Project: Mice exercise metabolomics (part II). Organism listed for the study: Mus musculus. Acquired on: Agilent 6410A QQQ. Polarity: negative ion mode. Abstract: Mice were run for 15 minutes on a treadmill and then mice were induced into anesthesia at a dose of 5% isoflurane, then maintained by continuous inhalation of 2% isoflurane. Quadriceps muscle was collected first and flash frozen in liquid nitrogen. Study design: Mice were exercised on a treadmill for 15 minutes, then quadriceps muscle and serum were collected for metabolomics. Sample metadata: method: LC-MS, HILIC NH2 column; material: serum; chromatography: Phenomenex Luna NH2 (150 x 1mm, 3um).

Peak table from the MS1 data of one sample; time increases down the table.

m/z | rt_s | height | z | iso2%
199.805 | 407 | 1.5e3 | - | -
345.090 | 407 | 1.3e3 | - | -
250.040 | 407 | 8.3e2 | - | -
311.910 | 407 | 7.4e2 | - | -
286.104 | 407 | 6.5e2 | - | -
194.907 | 408 | 1.6e3 | - | -
325.023 | 408 | 1.3e3 | - | -
241.218 | 408 | 1.1e3 | - | -
394.976 | 408 | 7.9e2 | - | -
287.913 | 408 | 7.3e2 | - | -
271.157 | 410 | 1.3e3 | - | -
262.064 | 410 | 8.3e2 | - | -
173.959 | 410 | 8.2e2 | - | -
135.970 | 410 | 7.7e2 | - | -
336.900 | 411 | 1.2e3 | - | -
494.966 | 411 | 9.7e2 | - | -
92.930 | 411 | 7.1e2 | - | -
1033.984 | 411 | 6.6e2 | - | -
195.034 | 411 | 6.6e2 | - | -
235.184 | 412 | 1.0e3 | - | -
270.208 | 413 | 1.1e3 | - | -
211.065 | 413 | 9.0e2 | - | -
263.055 | 414 | 1.6e3 | - | -
256.237 | 415 | 1.5e3 | - | -
234.006 | 415 | 8.2e2 | - | -
262.059 | 416 | 9.8e2 | - | -
259.920 | 416 | 6.8e2 | - | -
694.957 | 417 | 8.9e2 | - | -
339.039 | 417 | 7.7e2 | - | -
276.931 | 417 | 6.5e2 | - | -
235.181 | 420 | 1.2e3 | - | -
61.990 | 422 | 1.3e3 | - | -
136.894 | 422 | 6.9e2 | - | -
130.993 | 424 | 1.6e3 | - | -
271.086 | 424 | 1.3e3 | - | -
284.271 | 425 | 8.2e2 | - | -
199.808 | 427 | 1.0e3 | - | -
394.979 | 427 | 6.7e2 | - | -
225.109 | 428 | 1.1e3 | - | -
135.972 | 428 | 9.0e2 | - | -
